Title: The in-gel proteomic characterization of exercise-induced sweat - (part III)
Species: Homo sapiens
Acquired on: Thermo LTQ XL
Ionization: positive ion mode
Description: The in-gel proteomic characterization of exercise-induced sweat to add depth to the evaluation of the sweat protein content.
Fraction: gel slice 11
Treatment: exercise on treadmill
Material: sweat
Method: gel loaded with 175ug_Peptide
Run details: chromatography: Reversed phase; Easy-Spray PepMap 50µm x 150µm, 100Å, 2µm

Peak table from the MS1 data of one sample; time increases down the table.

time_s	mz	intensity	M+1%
3307	1116.582	5.5e3	-
3315	1588.095	3.9e3	-
3317	1113.584	5.5e3	-
3317	353.230	3.3e3	-
3320	1526.078	5.5e3	-
3320	758.417	3.1e3	-
3323	1593.317	6.9e3	-
3323	437.215	4.2e3	-
3324	1166.851	5.4e3	-
3324	1697.206	4.5e3	-
3324	682.886	2.7e3	-
3325	1113.383	5.3e3	-
3326	351.215	3.4e3	-
3328	1530.070	6.0e3	-
3328	978.468	4.6e3	-
3328	1120.566	3.3e3	-
3332	1196.101	3.4e3	-
3337	383.241	6.0e3	-
3337	1529.060	5.7e3	-
3343	1530.400	3.9e3	-
3353	376.900	6.5e3	-
3353	1691.208	6.2e3	-
3353	357.067	4.2e3	-
3361	1584.984	5.8e3	-
3361	752.299	4.5e3	-
3361	1146.799	3.8e3	-
3363	1166.599	5.9e3	-
3367	657.235	4.3e3	-
3367	780.373	2.4e3	-
3369	1120.564	3.9e3	-
3374	1694.505	4.8e3	-
3379	1116.382	5.1e3	-
3381	551.258	2.5e3	-
3384	400.985	4.7e3	-
3384	387.253	4.2e3	-
3384	1166.852	3.2e3	-
3389	443.211	2.6e3	-
3396	503.108	3.1e3	-
3398	361.025	4.8e3	-
3408	519.157	5.5e3	-
3408	1166.726	4.0e3	-
3408	351.215	3.3e3	-
3417	1112.785	6.4e3	-
3424	529.221	3.8e3	-
3432	413.266	4.2e3	-
3438	503.108	3.3e3	-
3439	1579.535	5.7e3	-
3439	400.985	4.1e3	-
3442	1112.984	6.5e3	-
3443	1116.183	6.3e3	-
3443	1217.029	3.6e3	-
3443	1586.876	2.5e3	-
3445	1520.736	6.4e3	60
3445	1113.183	6.0e3	-
3445	1216.781	3.8e3	-
3448	475.158	3.8e3	-
3453	1112.582	3.5e3	-
3453	1700.606	3.3e3	-
3454	373.244	7.0e3	-
3454	991.522	3.3e3	-
3454	1516.074	3.3e3	-
3454	1112.783	6.2e3	-
3454	1579.335	5.9e3	-
3454	1200.016	5.2e3	-
3454	883.372	4.9e3	-
3454	1115.984	3.7e3	-
3454	1526.413	3.0e3	-
3457	367.227	4.0e3	-
3460	503.107	2.9e3	-
3462	1522.073	4.1e3	-
3464	1647.167	6.2e3	-
3464	1578.934	5.6e3	-
3464	383.168	3.5e3	-
3465	657.236	4.7e3	-
3468	1622.703	5.7e3	-
3468	1621.701	5.0e3	154
3468	1252.583	3.8e3	-
3478	919.960	5.4e3	-
3478	385.257	3.8e3	-
3487	367.210	6.0e3	-
3487	383.241	5.7e3	-
3487	365.194	4.3e3	-
3487	409.219	3.2e3	-
3496	376.287	3.6e3	-
3503	353.269	4.6e3	-
3503	354.984	3.2e3	-
3503	429.249	2.6e3	-
3511	399.254	6.5e3	-
3520	397.222	5.5e3	-
3520	369.264	1.4e3	-
3520	400.249	1.4e3	-
3520	404.301	1.1e3	-
3539	367.246	2.4e3	-
3539	531.144	2.1e3	-
3548	793.529	7.0e3	-
3548	603.408	2.2e3	-
3548	683.398	1.2e3	-
3558	855.590	2.8e3	-
3558	661.450	2.8e3	-
3558	765.497	2.7e3	35
3558	647.436	9.7e2	-
3558	375.199	8.6e2	-
3558	595.345	8.4e2	-
3558	727.425	7.2e2	-
3568	355.284	6.2e3	-
3568	823.539	5.8e3	-
3568	373.295	3.6e3	-
3568	785.465	3.0e3	-
3568	906.673	2.9e3	-
3568	755.455	2.6e3	-
3568	405.261	2.6e3	-
3568	799.481	1.5e3	-
3568	550.628	1.2e3	-
3568	991.618	1.2e3	-
3578	509.271	2.1e3	-
3578	553.298	1.6e3	-
3578	597.324	8.5e2	-
3578	443.305	7.4e2	-
3588	711.429	2.7e3	-
3597	639.629	4.3e3	41
3607	352.340	6.6e3	16
3607	475.364	5.7e3	-
3607	521.529	9.9e2	-
3607	571.506	4.6e2	-
3607	361.314	4.2e2	-
3617	357.148	3.9e3	-
3617	371.102	3.3e3	-
3617	383.331	2.8e3	-
3617	367.336	1.8e3	-
3617	607.175	1.5e3	-
3617	445.120	1.3e3	-
3617	603.535	9.8e2	-
3617	369.352	9.4e2	-
3617	355.266	8.0e2	-
3627	440.268	1.6e3	-
3627	371.163	1.5e3	-
3627	531.144	1.4e3	-
3627	385.347	9.6e2	-
3627	608.179	9.5e2	-
3627	357.283	8.2e2	-
3627	358.205	6.8e2	-
3627	481.299	4.1e2	-
3635	920.464	1.8e3	-
3635	388.340	1.3e3	-
3635	1181.548	1.1e3	-
3642	397.275	5.8e3	16
3642	369.141	2.2e3	-
3642	721.337	1.0e3	-
3642	1284.577	9.0e2	-
3642	919.964	8.3e2	-
3648	383.296	4.0e3	-
3648	365.285	3.2e3	-
3648	457.272	3.0e3	-
3648	411.254	7.2e2	-
3648	367.246	5.2e2	-
3652	395.260	4.8e3	23
3652	379.265	2.7e3	-
3652	376.298	1.3e3	-
3652	374.304	1.1e3	-
3652	765.365	1.0e3	-
3657	401.168	1.6e3	-
3668	1394.477	6.8e3	210
3668	1112.583	3.2e3	97
3678	1113.184	6.6e3	-
3678	551.258	6.3e3	-
3678	1398.476	5.9e3	134
3678	1399.226	5.9e3	-
3678	1113.383	4.5e3	-
3678	1045.567	4.4e3	-
3678	1394.227	4.1e3	-
3678	1391.723	3.6e3	-
3678	1390.978	3.6e3	101
3678	1400.472	2.8e3	-
3678	932.482	2.8e3	-
3678	1408.461	2.5e3	-
3678	1126.766	2.3e3	-
3688	758.416	5.3e3	-
3688	437.215	3.9e3	-
3688	1201.692	3.4e3	52
3693	1120.565	4.8e3	-
3693	664.342	4.5e3	-
3697	409.220	2.8e3	-
3697	1402.218	2.6e3	-
3697	367.993	2.0e3	-
3700	1115.581	4.1e3	-
3700	845.448	2.2e3	-
3709	413.267	5.5e3	-
3722	356.894	1.6e3	-
3728	374.904	1.4e3	-
3732	374.854	1.6e3	-
3735	475.004	1.6e3	-
3738	392.866	1.1e3	-
3742	370.883	2.7e3	-
3742	371.944	2.0e3	-
3742	358.890	1.3e3	-
3745	682.888	9.5e2	-
3747	402.964	1.6e3	-
3747	417.034	1.3e3	-
3755	350.877	1.9e3	-
3759	417.034	1.3e3	-
3761	392.865	1.3e3	-
3761	384.786	8.3e2	-
3762	420.993	1.3e3	-
3772	372.836	1.2e3	-
3774	392.841	9.4e2	-
3784	358.067	1.0e3	-
3789	369.123	1.5e3	-
3789	419.755	1.1e3	-
3794	591.759	8.3e2	-
3801	401.985	1.2e3	-
3804	350.811	1.1e3	-
3804	682.902	7.8e2	-
3807	459.771	8.0e2	-
3810	358.890	9.9e2	-
3810	388.795	8.2e2	-
3812	356.894	1.2e3	-
3812	445.121	1.1e3	-
3814	357.073	7.7e2	-
3816	374.854	9.2e2	-
3823	392.842	7.5e2	-
